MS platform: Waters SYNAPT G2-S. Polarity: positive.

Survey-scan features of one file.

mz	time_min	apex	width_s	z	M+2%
984.698	5.88	4.2e4	9	-	-
936.464	5.88	4.0e4	8	-	-
1100.251	5.88	3.9e4	15	-	-
1039.181	5.88	3.8e4	14	3	-
985.330	5.88	3.6e4	7	-	-
936.515	5.88	3.5e4	7	-	-
936.564	5.88	3.1e4	8	-	-
984.592	5.88	3.1e4	12	-	-
935.613	5.88	2.8e4	7	2	-
935.662	5.88	2.7e4	7	2	-
1100.192	5.88	2.5e4	11	-	-
935.562	5.88	2.4e4	8	2	-
985.224	5.88	2.4e4	7	-	-
985.172	5.88	2.2e4	7	1	-
984.539	5.88	2.1e4	8	-	-
935.463	5.88	2.1e4	8	-	-
891.728	5.88	1.7e4	7	-	-
891.152	5.88	1.3e4	6	1	-
936.014	5.88	1.1e4	7	-	-
891.013	5.88	1.1e4	5	-	-
892.109	5.88	1.0e4	7	-	-
891.060	5.88	1.0e4	6	-	-
892.062	5.88	9.5e3	6	-	-
984.013	5.88	8.5e3	4	-	-
1099.365	5.88	8.2e3	7	-	-
1101.661	5.90	1.3e5	14	-	-
1100.426	5.90	9.0e4	12	-	-
1100.543	5.90	8.8e4	12	-	-
1100.601	5.90	8.7e4	13	-	-
1100.662	5.90	8.2e4	11	-	-
1169.327	5.90	8.0e4	7	-	-
1040.571	5.90	7.5e4	10	-	-
1039.458	5.90	7.3e4	8	-	-
1169.390	5.90	7.3e4	7	1	-
1039.402	5.90	6.9e4	8	-	-
1169.514	5.90	6.7e4	13	2	-
1169.448	5.90	6.6e4	12	2	-
1039.347	5.90	6.2e4	9	-	-
1040.627	5.90	6.0e4	8	-	-
1039.292	5.90	5.7e4	9	3	-
1100.367	5.90	5.6e4	8	-	-
984.854	5.90	5.4e4	7	1	-
1039.680	5.90	5.1e4	8	3	-
984.803	5.90	5.0e4	9	-	-
1100.837	5.90	4.8e4	7	-	-
984.907	5.90	4.7e4	8	1	-
984.750	5.90	4.7e4	8	-	-
1039.735	5.90	4.4e4	8	3	-
1169.579	5.90	4.4e4	12	-	-
984.961	5.90	4.1e4	13	1	-
985.013	5.90	3.8e4	9	1	-
1039.791	5.90	3.7e4	8	3	-
1169.640	5.90	3.5e4	7	-	-
1101.014	5.90	3.5e4	8	-	-
1100.956	5.90	3.1e4	7	-	-
935.712	5.90	2.8e4	7	2	-
935.763	5.90	2.2e4	7	1	-
891.107	5.90	1.1e4	6	-	-
984.068	5.90	9.4e3	7	-	-
1170.578	5.92	8.1e4	13	-	-
1100.898	5.92	4.9e4	13	-	-
1040.682	5.92	4.9e4	8	-	-
1101.957	5.92	3.5e4	13	-	-
984.645	5.92	3.4e4	9	-	-
985.065	5.92	3.1e4	7	1	-
935.512	5.92	2.6e4	7	-	-
1040.849	5.92	2.5e4	6	-	-
985.119	5.92	2.4e4	6	-	-
936.664	5.92	2.2e4	7	-	-
935.814	5.92	1.8e4	7	1	-
936.714	5.92	1.7e4	7	-	-
935.862	5.92	1.7e4	7	1	-
1040.907	5.92	1.6e4	13	-	-
1040.958	5.92	1.5e4	13	-	-
1102.192	5.92	1.2e4	7	-	-
1102.249	5.92	9.6e3	7	-	-
1041.016	5.92	9.4e3	6	-	-
1037.912	5.92	9.3e3	11	-	-
1038.566	5.92	8.5e3	7	2	-
986.225	5.95	1.2e4	6	-	-
1170.265	5.98	1.4e5	12	-	-
1101.777	5.98	1.2e5	11	-	-
1169.200	5.98	1.2e5	10	-	-
1101.076	5.98	9.8e4	7	-	-
1170.829	5.98	5.4e4	11	-	-
1098.072	5.98	4.8e4	3	-	-
1109.129	5.98	3.6e4	6	-	-
1099.303	5.98	3.4e4	8	-	-
1171.140	5.98	3.3e4	3	-	-
1168.895	5.98	3.2e4	5	-	-
1107.436	5.98	2.4e4	3	-	-
1098.376	5.98	2.0e4	4	3	-
1170.516	6.00	1.5e5	12	-	-
1170.451	6.00	1.1e5	13	-	-
1169.266	6.00	1.1e5	11	-	-
1101.838	6.00	8.9e4	10	-	-
1166.513	6.00	6.2e4	5	-	-
1100.307	6.00	6.1e4	14	-	-
1170.703	6.00	5.6e4	12	-	-
1170.767	6.00	4.9e4	12	-	-
1166.762	6.00	4.0e4	6	-	-
1169.765	6.00	3.7e4	13	-	-
1099.473	6.00	3.6e4	8	-	-
1169.699	6.00	3.3e4	10	-	-
1111.958	6.00	2.8e4	6	-	-
1181.323	6.00	2.8e4	8	2	-
1176.267	6.00	2.5e4	7	-	-
1121.554	6.00	2.4e4	8	-	-
1110.847	6.00	2.2e4	8	-	-
1192.449	6.00	2.1e4	4	-	-
1103.541	6.00	2.1e4	7	-	-
1100.484	6.02	1.2e5	13	-	-
1101.130	6.02	7.8e4	7	-	-
1098.022	6.02	5.7e4	6	-	-
1098.182	6.02	4.3e4	7	-	-
1170.891	6.02	3.6e4	14	-	-
1170.951	6.02	3.2e4	7	-	-
1037.238	6.02	2.9e4	9	-	-
1102.669	6.02	2.2e4	5	-	-
1038.678	6.02	1.5e4	15	-	-
1038.407	6.02	1.4e4	13	-	-
1180.008	6.02	1.4e4	9	-	-
1111.665	6.02	1.3e4	7	-	-
1112.107	6.03	7.4e4	5	-	-
1112.256	6.03	6.5e4	6	-	-
1181.701	6.03	5.7e4	4	-	-
1171.322	6.03	2.7e4	8	-	-
1050.292	6.03	2.3e4	3	-	-
1112.718	6.03	2.1e4	9	-	-
1181.962	6.05	7.5e4	5	1	-
1112.314	6.05	4.4e4	7	-	-
1181.579	6.05	4.2e4	10	-	-
1101.546	6.08	4.1e4	3	-	-
1097.762	6.08	3.4e4	10	-	-
995.446	6.08	3.1e4	4	-	-
1097.676	6.08	1.3e4	6	-	-
1166.261	6.08	1.3e4	4	-	-
982.224	6.08	1.2e4	6	-	-
1181.391	6.08	1.0e4	7	-	-
1169.323	6.10	3.3e4	4	-	-
1169.065	6.10	3.1e4	4	-	-
1097.714	6.10	1.8e4	6	-	-
1039.399	6.10	1.6e4	10	-	-
1166.328	6.10	1.4e4	6	-	-
1182.349	6.10	1.2e4	5	-	-
1100.962	6.10	1.1e4	6	-	-
984.910	6.12	3.7e4	6	-	-
1050.634	6.12	3.3e4	11	-	-
1166.129	6.12	3.0e4	5	-	-
984.843	6.12	2.5e4	5	-	-
1112.075	6.12	1.7e4	7	-	-
1097.483	6.12	1.5e4	6	-	-
1036.957	6.15	3.4e4	7	-	-
1050.408	6.15	2.7e4	10	-	-
1181.889	6.15	2.3e4	3	-	-
1040.460	6.15	1.3e4	6	-	-
1036.689	6.17	3.2e4	8	-	-
1036.635	6.17	1.7e4	10	-	-
1112.194	6.19	2.3e4	6	-	-
1040.175	6.19	1.9e4	7	3	-
1101.252	6.19	1.2e4	6	-	-
1101.178	6.22	1.2e4	8	-	-
1037.011	6.22	1.1e4	8	-	-
1170.266	6.25	3.3e4	7	-	-
1039.342	6.25	1.9e4	6	-	-
1170.459	6.25	1.6e4	5	-	-
1166.442	6.25	1.5e4	4	-	-
1169.702	6.25	1.2e4	7	-	-
218.154	6.27	4.4e4	3	-	-
1112.261	6.27	1.9e4	6	-	-
1100.655	6.27	1.4e4	4	-	-
1112.433	6.27	1.1e4	5	-	-
1112.497	6.28	1.8e4	4	-	-
1181.634	6.30	1.6e4	7	-	-
985.910	6.30	1.2e4	6	-	-
1050.742	6.30	8.4e3	7	-	-
1040.442	6.32	1.1e4	4	-	-
1040.286	6.32	8.5e3	7	-	-
1169.322	6.34	9.3e3	4	-	-
1169.707	6.34	9.0e3	4	-	-
1039.622	6.37	2.7e4	6	-	-
1039.957	6.37	1.6e4	4	-	-
1166.139	6.39	1.0e4	5	-	-
1100.773	6.39	8.2e3	6	-	-
1039.395	6.44	9.4e3	7	-	-
1170.253	6.46	1.8e4	10	-	-
1166.257	6.46	1.5e4	7	-	-
1166.323	6.46	1.0e4	6	-	-
1166.385	6.46	9.0e3	10	-	-
1170.774	6.46	8.2e3	9	-	-
1166.512	6.48	1.2e4	10	-	-
1040.282	6.50	2.6e4	5	-	-
1170.136	6.50	2.5e4	7	-	-
1170.208	6.50	2.4e4	7	-	-
1170.313	6.50	2.0e4	6	-	-
1040.220	6.50	1.8e4	7	-	-
1169.324	6.50	1.7e4	7	-	-
1170.385	6.50	8.9e3	7	-	-
1101.415	6.54	2.5e4	4	-	-
1101.676	6.54	1.9e4	4	-	-
1100.226	6.54	1.8e4	8	-	-
1100.594	6.54	9.8e3	7	-	-
1112.490	6.55	1.2e4	9	-	-
1101.306	6.59	2.6e4	5	-	-
1097.602	6.59	1.2e4	5	-	-
1097.895	6.62	1.8e4	8	-	-
1101.248	6.62	1.4e4	6	2	-
1112.242	6.62	8.7e3	8	-	-
1100.720	6.66	1.0e4	5	-	-
1101.770	6.66	9.3e3	5	-	-
1100.539	6.66	8.8e3	5	-	-
553.293	6.69	2.3e4	3	-	-
1039.357	6.71	2.5e4	9	-	-
1040.507	6.71	1.4e4	10	-	-
1040.734	6.71	1.4e4	9	-	-
1040.284	6.71	1.2e4	8	-	-
1036.951	6.71	9.7e3	11	-	-
1036.725	6.71	9.1e3	8	-	-
1040.339	6.77	9.3e3	5	-	-
1039.453	6.77	8.4e3	5	-	-
943.525	6.84	5.0e4	3	-	-
346.169	7.12	2.6e4	6	1	5
230.248	7.26	1.6e4	4	-	-
337.105	7.56	1.1e4	4	-	-
354.285	7.65	1.4e4	4	-	-
304.300	7.73	3.0e4	3	1	-
258.280	7.75	1.5e4	4	1	-
520.340	7.85	2.5e4	3	1	-
478.293	7.93	2.6e4	6	-	-
520.340	7.95	4.0e5	4	1	4
542.321	7.95	3.1e4	4	-	-
558.295	7.95	1.6e4	6	-	-
332.331	7.97	3.5e4	4	-	-
332.332	8.03	9.7e4	3	1	3
365.136	8.11	1.3e4	6	1	4
332.331	8.15	4.5e5	3	1	2
240.269	8.15	9.1e3	3	-	-
402.358	8.17	2.5e4	3	1	-
421.233	8.17	2.0e4	3	-	-
399.250	8.17	1.5e4	3	-	-
489.209	8.18	1.2e4	3	1	-
505.183	8.18	1.1e4	3	-	-
496.340	8.20	2.1e5	3	1	-
335.126	8.20	1.4e4	4	1	-
351.100	8.20	1.2e4	4	-	-
518.322	8.20	1.1e4	5	-	-
644.457	8.20	1.0e4	9	1	7
517.334	8.22	1.2e4	4	-	-
600.432	8.22	1.1e4	10	1	6
284.331	8.23	5.0e4	4	1	2
522.355	8.32	5.5e4	5	1	4
326.378	8.32	3.6e4	5	1	-
482.360	8.37	3.3e4	5	-	-
360.363	8.42	2.5e4	4	1	3
360.362	8.54	9.1e4	4	1	3
430.389	8.57	1.8e4	4	1	-
566.381	8.57	1.1e4	6	1	5
556.442	8.75	1.2e4	4	-	-
524.371	8.77	2.0e4	4	-	-
512.416	8.77	1.4e4	4	1	-
468.389	8.77	1.2e4	3	1	-
363.311	8.79	1.4e4	4	1	-
407.337	8.79	8.8e3	4	1	-
269.099	8.86	1.6e4	5	-	-
726.535	9.31	8.5e3	8	1	10
682.509	9.31	8.5e3	7	1	13
689.491	9.59	1.5e4	4	2	-
667.478	9.61	1.6e4	4	2	-
623.452	9.63	2.0e4	3	2	-
645.465	9.63	1.7e4	3	2	-
601.439	9.65	2.4e4	4	2	-
579.426	9.66	2.3e4	5	-	-
557.413	9.68	2.1e4	4	2	-
513.386	9.71	1.4e4	4	-	-
535.400	9.71	8.8e3	4	2	-
876.661	9.76	9.3e3	4	1	-
832.636	9.78	1.0e4	5	-	-
788.610	9.79	8.8e3	4	1	-
429.240	9.93	2.9e4	5	1	-
413.266	9.93	2.5e4	5	1	3
393.298	9.95	1.2e4	5	1	-
703.507	10.26	1.4e4	4	2	-
681.494	10.28	1.7e4	4	2	-
659.481	10.30	2.2e4	4	2	-
637.468	10.31	2.5e4	4	2	-
457.272	10.31	8.4e3	19	-	-
615.455	10.33	2.9e4	4	2	-
441.298	10.33	9.2e3	18	-	-
593.442	10.35	2.5e4	4	2	-
571.429	10.37	2.5e4	4	2	-
549.415	10.38	2.0e4	4	2	-
550.629	10.42	6.5e4	11	1	8
527.403	10.42	1.3e4	4	2	-
505.389	10.43	9.0e3	5	2	-
826.625	10.62	1.0e4	8	1	12
509.324	10.63	4.8e4	4	1	12
493.350	10.63	2.3e4	4	1	5
327.253	10.63	1.3e4	4	1	-
488.395	10.63	9.6e3	4	1	-
782.598	10.69	9.4e3	9	1	6
738.572	10.74	9.2e3	10	1	13
663.453	11.10	1.3e4	9	1	11
685.435	11.10	9.3e3	8	1	13
701.409	11.10	9.1e3	9	1	19
537.355	11.53	9.2e4	6	1	9
521.381	11.53	4.6e4	6	1	4
516.426	11.53	2.9e4	6	1	-
355.284	11.53	1.8e4	6	1	-
1019.773	11.53	9.6e3	4	1	-
327.253	11.53	9.2e3	4	1	-
816.589	12.50	9.3e3	21	1	-
522.597	12.53	1.3e4	8	1	7
818.605	12.75	4.2e4	12	1	13
830.545	12.80	1.2e4	16	1	19
792.589	12.84	2.5e5	18	1	11
565.386	12.84	6.1e4	6	1	12
549.412	12.84	2.5e4	6	1	7
544.456	12.84	1.8e4	6	1	7
814.571	12.85	1.5e4	17	-	-
214.918	13.10	3.2e4	3	-	-
139.988	13.10	9.1e3	3	-	-
1050.408	13.16	2.0e4	4	-	-
1097.779	13.17	1.1e4	6	-	-
1097.720	13.17	1.1e4	8	-	-
1039.457	13.17	1.0e4	6	1	-
1170.264	13.17	9.9e3	6	-	-
985.698	13.17	9.5e3	5	-	-
1040.237	13.17	9.2e3	6	2	-
985.589	13.17	8.9e3	6	-	-
1101.308	13.17	8.6e3	7	-	-
1170.391	13.17	8.5e3	6	-	-
1166.265	13.17	8.4e3	6	-	-
1101.426	13.20	1.3e4	6	-	-
1101.371	13.20	1.3e4	8	-	-
1036.793	13.20	1.1e4	7	-	-
1100.657	13.20	1.0e4	8	1	-
1037.011	13.22	4.1e4	5	-	-
1040.297	13.22	3.9e4	5	-	-
1039.506	13.22	3.5e4	5	1	-
1101.541	13.22	3.4e4	5	-	-
1100.598	13.22	3.3e4	4	1	-
1040.176	13.22	2.4e4	6	-	-
1100.720	13.22	2.4e4	6	1	-
1098.079	13.22	2.2e4	4	-	-
1112.377	13.22	2.2e4	4	-	-
1097.664	13.22	1.9e4	6	-	-
1100.480	13.22	1.8e4	8	1	-
933.165	13.22	1.8e4	4	-	-
1039.403	13.22	1.6e4	7	1	-
1112.251	13.22	1.4e4	4	-	-
1098.018	13.22	1.2e4	7	-	-
1039.168	13.22	1.1e4	4	-	-
936.160	13.22	1.0e4	4	-	-
935.615	13.22	8.7e3	6	-	-
1101.248	13.25	2.2e4	8	-	-
1097.607	13.25	1.9e4	8	-	-
1100.539	13.25	1.5e4	5	-	-
1099.890	13.25	1.0e4	7	-	-
